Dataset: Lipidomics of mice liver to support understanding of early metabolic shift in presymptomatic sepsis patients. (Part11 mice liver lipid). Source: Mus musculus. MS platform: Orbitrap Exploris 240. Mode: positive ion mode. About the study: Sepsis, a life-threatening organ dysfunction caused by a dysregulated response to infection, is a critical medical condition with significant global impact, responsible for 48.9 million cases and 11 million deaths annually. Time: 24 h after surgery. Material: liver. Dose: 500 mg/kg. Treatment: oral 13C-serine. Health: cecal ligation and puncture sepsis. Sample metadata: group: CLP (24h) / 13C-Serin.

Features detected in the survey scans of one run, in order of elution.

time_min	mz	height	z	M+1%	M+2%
8.06	752.566	1.3e5	-	-	-
8.07	846.541	5.5e5	1	55	-
8.07	850.489	4.8e5	1	53	-
8.07	778.539	3.4e5	-	-	-
8.07	931.218	2.9e5	1	73	-
8.07	424.364	2.1e5	-	-	-
8.07	878.282	1.7e5	1	83	-
8.07	225.132	1.7e5	-	-	-
8.07	476.307	1.2e5	-	-	-
8.08	810.504	6.5e5	1	58	-
8.08	396.332	2.0e5	-	-	-
8.08	368.425	1.3e5	-	-	-
8.08	672.410	1.2e5	-	-	-
8.09	872.471	7.0e5	1	44	-
8.09	889.579	3.0e5	-	-	-
8.09	940.461	2.1e5	-	-	-
8.09	600.468	1.3e5	-	-	-
8.09	656.403	1.2e5	-	-	-
8.10	906.606	1.0e6	1	61	22
8.10	804.488	6.8e5	-	-	-
8.10	995.604	3.2e5	1	68	-
8.10	818.565	2.9e5	-	-	-
8.10	911.565	2.3e5	-	-	-
8.10	283.175	2.0e5	-	-	-
8.10	828.552	1.8e5	-	-	-
8.10	710.395	1.7e5	-	-	-
8.10	338.342	1.5e5	-	-	-
8.10	394.353	1.5e5	-	-	-
8.11	896.275	3.1e5	-	-	-
8.11	629.551	3.0e5	-	-	-
8.11	371.101	2.3e5	-	-	-
8.11	856.582	2.1e5	-	-	-
8.11	572.437	1.8e5	-	-	-
8.11	514.395	1.6e5	-	-	-
8.11	382.316	1.4e5	-	-	-
8.13	371.240	7.7e5	-	-	-
8.13	791.573	5.2e5	-	-	-
8.13	894.277	4.3e5	-	-	-
8.13	873.160	2.4e5	-	-	-
8.13	875.158	2.4e5	-	-	-
8.13	774.591	1.9e5	-	-	-
8.13	258.098	1.8e5	-	-	-
8.13	857.229	1.5e5	-	-	-
8.13	850.561	1.4e5	-	-	-
8.13	841.588	1.3e5	-	-	-
8.14	836.607	4.4e5	1	46	-
8.14	470.369	1.9e5	-	-	-
8.14	819.569	1.9e5	-	-	-
8.14	758.616	1.7e5	-	-	-
8.14	718.487	1.4e5	-	-	-
8.15	881.262	1.3e6	-	-	-
8.15	882.260	1.2e6	1	45	25
8.15	908.294	1.1e6	1	89	81
8.15	1482.054	6.9e5	1	87	47
8.15	796.531	1.9e5	-	-	-
8.15	558.422	1.8e5	-	-	-
8.16	817.194	4.0e5	1	74	58
8.16	857.185	3.6e5	1	77	68
8.16	570.457	2.2e5	-	-	-
8.16	890.443	2.0e5	-	-	-
8.16	797.536	2.0e5	-	-	-
8.16	372.244	1.8e5	-	-	-
8.16	749.836	1.7e5	-	-	-
8.17	735.497	4.4e5	-	-	-
8.17	895.277	4.2e5	-	-	-
8.17	848.555	3.9e5	-	-	-
8.17	731.542	3.2e5	-	-	-
8.17	238.099	2.5e5	-	-	-
8.17	802.482	1.8e5	-	-	-
8.17	874.161	1.8e5	-	-	-
8.17	649.475	1.6e5	-	-	-
8.17	824.463	1.5e5	-	-	-
8.18	789.611	9.0e5	1	38	-
8.18	784.661	6.5e5	-	-	-
8.18	840.587	2.1e5	-	-	-
8.18	496.421	2.1e5	-	-	-
8.18	388.254	2.1e5	-	-	-
8.18	790.446	1.9e5	-	-	-
8.18	368.425	1.5e5	-	-	-
8.18	700.426	1.4e5	-	-	-
8.19	754.474	7.1e5	1	48	-
8.19	822.458	6.2e5	-	-	-
8.19	826.597	3.5e5	1	69	-
8.19	413.802	2.9e5	2	69	-
8.19	791.538	2.8e5	-	-	-
8.19	242.121	2.7e5	-	-	-
8.19	411.770	2.1e5	-	-	-
8.19	491.309	1.7e5	-	-	-
8.19	857.673	1.4e5	-	-	-
8.20	788.557	4.0e5	1	54	-
8.20	884.428	3.2e5	-	-	-
8.20	770.030	3.1e5	-	-	-
8.20	968.542	2.7e5	-	-	-
8.20	736.501	2.6e5	-	-	-
8.20	849.558	2.4e5	-	-	-
8.20	751.470	2.4e5	1	57	-
8.20	813.430	2.3e5	-	-	-
8.20	893.545	1.5e5	-	-	-
8.20	832.505	1.3e5	-	-	-
8.20	227.452	1.2e5	-	-	-
8.21	792.550	9.8e5	1	59	-
8.21	800.474	7.5e5	1	59	-
8.21	720.534	6.1e5	-	-	-
8.21	716.439	5.2e5	-	-	-
8.21	730.540	5.0e5	-	-	-
8.21	575.504	3.9e5	1	40	-
8.21	1454.020	3.2e5	1	90	-
8.21	891.544	2.9e5	-	-	-
8.21	716.457	2.6e5	-	-	-
8.21	864.526	2.6e5	1	67	-
8.21	732.548	1.8e5	-	-	-
8.21	387.215	1.6e5	-	-	-
8.22	776.232	3.6e5	1	73	-
8.22	868.538	3.6e5	-	-	-
8.22	874.556	3.4e5	1	57	-
8.22	484.385	1.9e5	-	-	-
8.22	807.068	1.7e5	-	-	-
8.22	747.529	1.5e5	-	-	-
8.22	836.961	1.5e5	-	-	-
8.22	426.343	1.4e5	-	-	-
8.22	756.554	1.2e5	-	-	-
8.23	760.488	6.2e5	1	59	-
8.23	823.462	3.1e5	-	-	-
8.23	779.232	2.2e5	-	-	-
8.23	412.272	2.1e5	-	-	-
8.23	795.571	1.6e5	-	-	-
8.23	740.219	1.2e5	-	-	-
8.24	940.546	3.6e5	-	-	-
8.24	842.639	1.9e5	-	-	-
8.24	704.519	1.6e5	-	-	-
8.24	743.689	1.6e5	-	-	-
8.24	214.089	1.2e5	-	-	-
8.26	778.233	2.4e5	-	-	-
8.26	804.263	1.9e5	1	69	-
8.26	770.570	1.7e5	-	-	-
8.27	770.508	2.1e5	-	-	-
8.27	361.366	1.4e5	-	-	-
8.29	546.486	8.0e5	1	40	9
8.30	524.504	1.0e6	1	40	-
8.30	506.493	7.6e5	1	35	9
8.30	597.593	3.3e5	1	57	-
8.30	562.459	2.3e5	-	-	-
8.30	910.217	1.6e5	1	59	50
8.33	918.608	1.9e5	1	52	-
8.34	700.234	2.3e5	1	57	44
8.36	861.620	1.3e5	1	58	-
8.38	838.560	1.3e5	-	-	-
8.40	814.560	1.6e5	1	50	-
8.41	661.480	1.5e5	-	-	-
8.41	638.270	1.5e5	-	-	-
8.41	677.455	1.5e5	1	41	-
8.41	611.465	1.2e5	-	-	-
8.42	818.565	3.3e5	1	60	-
8.42	786.503	3.3e5	1	49	-
8.42	718.574	1.4e5	-	-	-
8.42	916.458	1.1e5	-	-	-
8.43	764.520	1.2e6	1	52	-
8.43	792.553	8.4e5	1	50	-
8.43	780.490	2.3e5	1	45	-
8.43	800.520	1.3e5	-	-	-
8.43	815.628	1.3e5	1	65	-
8.43	910.443	1.2e5	1	56	-
8.44	826.490	3.4e5	1	46	-
8.47	848.472	2.3e5	1	63	-
8.47	427.311	1.3e5	-	-	-
8.49	852.612	1.4e5	-	-	-
8.50	774.544	7.1e5	1	49	-
8.50	426.809	2.1e5	1	29	-
8.50	585.507	1.2e5	-	-	-
8.51	283.206	6.3e5	1	24	-
8.51	612.535	5.7e5	1	44	12
8.51	561.429	1.6e5	1	38	-
8.51	577.402	1.5e5	1	45	-
8.51	598.522	1.2e5	1	56	-
8.53	584.504	3.2e5	-	-	-
8.53	288.922	2.7e5	-	-	-
8.54	823.604	3.9e5	1	37	-
8.54	214.918	2.2e5	-	-	-
8.54	596.169	1.5e5	1	51	36
8.56	804.552	1.2e5	1	58	-
8.57	282.905	3.1e5	-	-	-
8.58	822.601	6.7e5	-	-	-
8.60	220.935	1.4e5	-	-	-
8.62	779.615	1.3e5	1	57	-
8.64	742.575	1.5e5	1	47	-
8.66	788.520	2.3e5	1	56	-
8.66	954.153	1.5e5	1	90	80
8.66	982.184	1.2e5	1	66	-
8.68	750.544	1.6e5	-	-	-
8.69	754.539	2.4e5	-	-	-
8.69	700.234	1.4e5	-	-	-
8.73	755.543	1.4e5	-	-	-
8.75	711.566	1.6e5	1	54	-
8.76	232.928	1.4e5	-	-	-
8.80	794.565	3.4e5	1	53	-
8.83	350.892	2.4e5	-	-	-
8.87	727.470	1.3e5	-	-	-
8.88	906.605	1.4e5	1	61	-
8.90	706.540	2.8e5	-	-	-
8.90	637.480	2.3e5	1	56	-
